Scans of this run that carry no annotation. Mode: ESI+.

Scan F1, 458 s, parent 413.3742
411.3165 100
395.3651 18
393.3437 7
344.9738 5
309.2718 6
253.2051 5
213.1659 13
185.1180 5
171.1037 8
157.1001 8
147.1104 8
145.1019 9
142.0828 6
135.1112 7
131.0835 5
121.1016 10
109.0969 6
95.0819 8

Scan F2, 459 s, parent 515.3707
515.3752 100
513.4250 34
512.4312 65
496.4230 7
495.4227 20
494.4197 33
476.4138 5
356.3475 5
300.2917 7
283.2635 14
255.2281 6
215.1258 6
174.1145 9
156.1032 16
138.0913 24
120.0801 6
110.0947 10
94.0629 8

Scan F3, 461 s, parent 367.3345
311.2875 55
277.2560 35
247.2492 45
227.1806 49
214.1815 38
213.1558 86
199.1428 35
159.1229 84
157.1026 48
145.0959 87
143.0870 62
133.1000 65
119.0812 38
117.0769 62
107.0928 100
105.0732 62
95.1078 38
91.0558 62

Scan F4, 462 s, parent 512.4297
512.4256 100
510.3887 8
509.3714 13
495.4212 23
494.4185 70
473.3546 11
356.3358 11
284.2716 7
283.2634 17
255.2416 7
253.1362 6
177.0886 22
174.1106 9
156.1006 19
138.0926 29
126.0906 13
121.0676 7
93.0739 6

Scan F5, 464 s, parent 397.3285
397.3267 100
395.3489 1
394.3637 2
381.2914 1
378.2916 1
375.2769 2
357.2719 1
350.3570 1
312.2921 2
227.1752 2
145.1025 3
135.1230 3
133.1079 1
121.1041 2
109.1009 3
107.0831 2
105.0864 1

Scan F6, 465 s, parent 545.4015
545.4017 5
543.4196 14
437.3231 4
329.1950 15
283.1517 16
253.1413 20
208.1015 4
207.1006 32
193.1190 5
178.0903 11
177.0896 100

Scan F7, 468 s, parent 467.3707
467.3694 100
465.3399 33
450.3944 21
428.3590 57
410.3533 47
401.3682 19
400.3598 61
383.3643 21
382.3548 86
381.3525 37
298.2758 56
283.2468 21
280.2675 63
241.1955 26
228.1808 21
214.2176 31
148.1164 20
147.1187 31

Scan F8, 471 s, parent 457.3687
455.3532 98
454.3483 11
439.3520 19
411.3648 10
301.2929 18
300.2924 100
283.2882 20
282.2829 66
271.2778 9
270.2815 27
264.2690 18
254.2823 8
252.2757 9
200.1985 13
175.1335 10
174.1292 58
132.0801 10
95.0820 12

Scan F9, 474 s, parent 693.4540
693.4575 100
691.9536 5
691.4867 31
690.4708 5
550.4864 10
549.4829 24
548.4767 12
547.4650 4
523.4242 4
506.3458 8
505.3517 31
483.3737 5
438.2272 5
437.2130 18
282.2869 5
270.2560 4
227.1436 5
211.0881 5

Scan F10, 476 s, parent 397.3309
397.3311 100
395.3259 5
394.3312 2
382.3740 1
381.3394 2
339.3043 1
309.2487 2
283.2680 1
270.2006 1
241.1897 2
203.1766 2
160.0850 1
159.1146 1
147.1103 1
121.1087 1
107.0870 1
95.0890 2

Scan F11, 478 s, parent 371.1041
369.3008 9
368.4275 9
355.0743 6
303.0232 14
300.0639 16
299.0636 37
287.0089 15
286.0143 23
285.0126 100
283.0371 10
281.0529 10
270.9751 5
269.9818 12
268.9826 39
268.0061 7
267.0021 35
169.0386 6
167.0588 12

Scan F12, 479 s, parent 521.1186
301.0614 9
300.0648 18
299.0645 68
283.0416 5
282.0538 4
281.0539 16
227.0331 15
226.0471 16
225.0459 100
224.0674 4
223.0663 25
207.0348 10

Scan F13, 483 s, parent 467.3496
467.3494 100
465.3393 16
450.4272 6
448.4757 4
423.3152 5
299.2774 7
298.2773 39
281.2731 9
280.2643 39
268.2657 7
265.2602 4
263.2505 4
262.2618 8
251.2457 4
250.2583 6
226.0526 5
214.2128 16
212.1956 4

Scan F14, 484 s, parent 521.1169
519.3846 8
518.4002 9
477.3373 9
301.0616 14
300.0639 33
299.0643 100
285.0148 9
283.0406 10
281.0541 31
264.2652 27
227.0354 15
226.0467 9
225.0429 79
224.0633 11
223.0643 35
207.0345 21
185.1526 6
167.0568 8

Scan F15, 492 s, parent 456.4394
456.4362 24
454.3588 42
453.3563 64
438.4309 7
420.4206 5
301.2934 20
300.2914 85
283.2817 23
282.2817 100
270.2815 23
265.2557 5
264.2715 18
254.2842 15
252.2646 20
201.2020 5
200.2030 14
109.1031 4
93.0679 4

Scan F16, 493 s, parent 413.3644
411.4723 53
411.3516 85
410.4640 100
388.3394 20
371.2917 34
257.1876 25
213.1614 23
211.1596 20
177.0836 29
155.0770 21
151.1030 28
123.1163 22
121.0995 25
119.0786 37
109.0991 47
95.0878 44
93.0678 20
91.0545 28

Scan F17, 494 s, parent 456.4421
456.4365 32
454.3602 58
453.5222 5
453.3559 79
439.4318 4
438.4261 4
390.4120 4
301.2938 19
300.2921 87
283.2861 23
282.2809 100
271.2783 5
270.2820 15
265.2654 7
264.2708 15
254.2885 12
252.2683 14
200.2039 12

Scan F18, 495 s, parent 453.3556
453.3563 100
451.3630 3
450.3927 2
438.4231 2
420.4012 1
390.4018 2
301.2889 3
300.2899 27
283.2804 3
282.2794 23
270.2895 5
264.2751 4
262.2554 1
256.2661 1
252.2665 5
200.2060 5
156.1699 2
95.0834 4

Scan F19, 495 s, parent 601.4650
601.4660 20
599.4517 100
598.4701 8
424.3714 7
329.1893 7
283.1527 9
253.1389 18
207.1035 24
178.0936 9
177.0906 75

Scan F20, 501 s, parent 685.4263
685.4278 100
683.5064 17
682.5428 14
682.1287 3
681.5355 5
554.3451 2
547.4566 5
515.3739 4
497.2755 3
496.2785 5
495.2688 2
443.2664 2
298.2657 2
292.2191 2
283.2666 4
265.1435 3
167.0478 3
149.0925 2

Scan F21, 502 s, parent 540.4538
540.4507 100
538.4280 12
537.4182 11
523.4493 18
522.4456 42
470.3728 6
469.3582 11
368.3212 6
299.3023 6
284.2945 7
283.2772 11
282.2854 26
174.1043 6
156.1020 16
138.0897 29
121.0639 6
110.0968 8
94.0731 6

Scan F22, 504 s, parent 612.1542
357.0618 9
356.0663 17
355.0657 53
301.0565 14
300.0598 26
299.0594 100
286.0088 5
285.0071 20
283.0364 6
282.0515 5
281.0480 25
266.9975 7
227.0291 9
226.0416 9
225.0421 59
224.0621 5
223.0615 29
207.0311 7

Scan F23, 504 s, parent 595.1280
357.0606 5
356.0667 11
355.0653 34
301.0570 11
300.0601 24
299.0586 100
286.0082 4
285.0085 17
283.0336 9
282.0500 6
281.0492 24
266.9981 7
227.0307 6
226.0401 7
225.0407 34
223.0609 9
207.0294 5

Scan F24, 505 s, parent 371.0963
369.4200 26
369.2902 26
368.4219 100
352.3513 11
286.9960 8
286.2881 5
284.9981 15
269.9799 5
266.9984 14
253.1244 8
169.0345 6
93.0701 5

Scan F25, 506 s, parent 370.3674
368.4249 100
352.3526 8
328.6988 5
285.2966 6
285.0345 4
284.3085 6
266.9968 10
255.1393 4
102.0875 6

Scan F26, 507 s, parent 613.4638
613.4625 100
611.4850 8
610.4722 3
423.3607 2
357.0699 3
356.0679 4
355.0710 10
326.3032 3
301.0550 3
300.0630 5
299.0600 21
298.2717 3
281.0492 5
270.2452 3
227.0297 2
226.0374 2
225.0463 7
223.0640 5

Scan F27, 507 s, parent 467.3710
467.3694 100
465.3353 3
465.2559 4
464.3751 3
429.3093 3
426.3403 3
299.2730 2
298.2686 3
286.0253 3
250.2556 4
225.0586 2
133.0967 3
91.0508 2

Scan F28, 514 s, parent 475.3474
475.3474 18
473.3398 100
472.3711 46
186.1646 12
185.1513 78
177.0853 6
171.1310 8

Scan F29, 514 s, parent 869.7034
868.0933 13
867.9031 16
867.6019 71
867.0984 22
866.6127 19
577.3681 9
501.3262 10
399.2883 15
312.2753 8
311.2918 18
301.2352 11
298.2852 12
284.2730 28
283.2616 100
270.2294 10
269.2361 10
214.1385 10
186.1436 15

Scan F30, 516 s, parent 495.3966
495.3956 100
493.4054 9
493.2188 3
458.3385 1
457.3410 5
451.3430 1
380.3005 1
345.2171 5
283.2612 3
280.2519 2
233.0951 3
224.1654 1
137.1126 1
120.9726 2
98.9844 1

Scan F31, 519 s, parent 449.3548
449.3550 100
447.3183 15
447.1708 4
446.3519 8
446.2429 4
337.2246 4
335.2464 7
321.1946 6
283.1531 4
280.2727 4
262.2427 3
199.1581 4
149.0195 14
135.0880 4

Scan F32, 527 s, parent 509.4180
509.4218 100
507.4343 25
506.4594 3
505.3246 1
492.4627 2
491.4619 1
469.3461 1
467.3459 2
324.3090 1
322.2766 2
300.2888 2
283.2603 2
282.2885 2
280.2706 1
264.2762 2
256.2878 3

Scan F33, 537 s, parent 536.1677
416.0394 8
415.0407 17
359.0336 10
345.9760 6
344.9796 19
326.9688 8
301.0634 14
300.0656 27
299.0650 100
283.0405 9
282.0548 6
281.0546 25
265.0238 6
239.0972 7
225.0476 10
168.0596 5
167.0576 25
149.0471 13

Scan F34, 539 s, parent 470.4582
468.4262 35
467.5455 10
467.4106 42
452.4428 9
301.2977 35
300.2932 91
283.2852 46
282.2832 100
270.2807 25
264.2769 28
254.2804 13
252.2741 15
226.2328 9
215.2159 10
214.2202 40
166.1541 7
163.0798 7
125.1289 7

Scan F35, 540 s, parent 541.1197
541.1199 100
539.4631 12
538.4604 8
522.4864 4
303.0594 5
301.0620 16
300.2946 5
300.0644 11
299.0611 7
298.2794 4
283.2756 8
283.0476 4
282.2724 5
282.0466 5
264.2747 9
256.2506 5
255.2332 8
167.0562 5

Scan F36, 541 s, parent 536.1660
534.4156 10
533.4276 14
416.0396 16
415.0407 17
359.0292 12
344.9787 28
326.9612 14
301.0655 14
300.0625 21
299.0635 100
285.0100 10
283.0310 11
282.2807 14
282.0558 16
281.0527 31
280.2682 12
262.2554 28
167.0545 25

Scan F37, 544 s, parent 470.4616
468.4146 8
467.4035 24
453.4400 4
452.4505 7
404.4282 5
301.2929 33
300.2960 85
284.2878 5
283.2867 34
282.2828 100
270.2849 21
265.2756 6
264.2744 12
254.2834 8
252.2776 8
214.2186 15
95.0882 9

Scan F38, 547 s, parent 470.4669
470.4659 45
467.5411 6
467.4053 7
339.2481 6
301.3040 17
300.2972 94
283.2890 14
282.2893 100
271.2830 7
270.2950 21
264.2737 11
254.2888 9
253.2632 6
252.2756 14
215.2271 5
214.2262 26
135.1210 8
95.0871 6

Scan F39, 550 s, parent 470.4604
470.4601 35
452.4507 6
431.3384 8
301.2933 15
300.2967 100
283.2806 42
282.2846 98
271.2841 6
270.2847 13
265.2721 9
264.2780 12
261.1270 6
254.2859 6
252.2670 25
215.2191 14
214.2190 46
109.0919 6
96.0748 7

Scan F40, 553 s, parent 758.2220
415.0359 20
361.0240 10
360.0271 19
359.0289 53
356.0682 9
355.0680 23
344.9770 18
341.0196 18
326.9689 9
301.0602 13
300.0639 28
299.0620 100
285.0101 27
281.0530 31
239.0969 21
225.0439 36
167.0552 33
149.0453 13

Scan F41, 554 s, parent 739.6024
739.6022 100
737.5743 15
736.5660 9
736.1707 7
735.8398 3
735.5623 5
583.4168 3
555.3711 3
525.3472 4
458.3486 4
457.3541 9
438.7841 3
415.0419 3
359.0346 4
299.0623 7
262.2611 3
167.0522 5
125.0565 3

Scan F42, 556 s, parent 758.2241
416.0412 9
415.0383 25
361.0299 10
360.0323 17
359.0297 55
355.0699 19
344.9814 22
341.0188 23
301.0631 11
300.0659 27
299.0639 100
285.0126 18
283.0382 9
281.0531 28
239.0963 26
225.0456 25
167.0560 30
149.0477 11

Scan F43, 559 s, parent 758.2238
756.5395 57
755.8343 23
755.5547 31
755.1899 37
415.0430 24
360.0341 27
359.0295 51
344.9789 22
341.0251 28
300.0660 27
299.0635 100
285.0108 32
281.0541 32
262.2575 44
239.0990 22
225.0447 22
167.0560 37
149.0474 18

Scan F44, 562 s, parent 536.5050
280.2681 19
263.2606 20
262.2567 100
256.2631 4
250.2573 8

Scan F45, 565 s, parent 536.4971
282.2761 5
281.2675 6
280.2620 19
263.2568 15
262.2509 100
256.2595 7
250.2541 9

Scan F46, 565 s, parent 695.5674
695.5714 100
693.5623 9
692.9700 1
692.5475 4
692.1510 2
691.9808 1
690.4974 1
674.7574 1
447.2782 1
438.3051 1
431.2715 1
312.2927 1
309.2667 1
285.2745 1
284.2732 1
283.2623 1
280.2742 1
109.0998 1

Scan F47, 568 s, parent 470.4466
470.4443 36
468.4503 5
452.4357 7
312.2837 11
301.2892 27
300.2844 71
294.2722 6
283.2791 18
282.2743 100
271.2784 6
270.2743 24
264.2644 19
253.2677 5
252.2643 16
215.2141 5
214.2129 25
212.1958 6
95.0794 6

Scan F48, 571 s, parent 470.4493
470.4464 38
468.4411 6
452.4362 11
312.2854 10
301.2903 15
300.2876 96
294.2765 7
283.2752 18
282.2750 100
270.2772 23
265.2559 8
264.2666 16
256.2617 4
254.2730 6
252.2637 12
214.2163 23
212.1977 5

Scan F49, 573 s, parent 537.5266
299.3018 14
283.2791 20
282.2769 100
281.2930 18

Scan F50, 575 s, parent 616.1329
616.1327 100
420.9922 26
359.0623 29
358.0652 56
357.0663 78
356.0678 46
355.0689 30
302.0597 26
301.0587 61
300.0606 46
299.0610 40
288.0080 33
287.0057 73
286.0103 47
285.0138 48
240.0944 27
239.0949 27
167.0550 31

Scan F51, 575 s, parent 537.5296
299.3043 13
283.2825 17
282.2796 100
281.2942 11

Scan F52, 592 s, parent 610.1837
418.9971 23
415.0333 10
400.9874 13
357.0668 22
356.0746 28
355.0711 100
344.9761 15
301.0618 11
300.0644 19
299.0640 64
286.0129 13
285.0115 59
281.0532 18
267.0007 18
239.0966 28
225.0430 11
221.0866 11
167.0566 20

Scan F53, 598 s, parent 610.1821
418.9953 20
400.9865 14
357.0678 19
356.0708 34
355.0699 100
344.9796 9
300.0648 15
299.0627 63
287.0079 10
286.0113 18
285.0116 59
281.0523 17
268.9837 10
267.0008 16
239.0970 31
225.0431 14
221.0862 13
167.0567 18

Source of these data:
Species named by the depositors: Actinomyces
Instrument: micrOTOF-Q II
Sample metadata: treatment: monoculture
Title: Marine Actinos including LomC and Lym standards
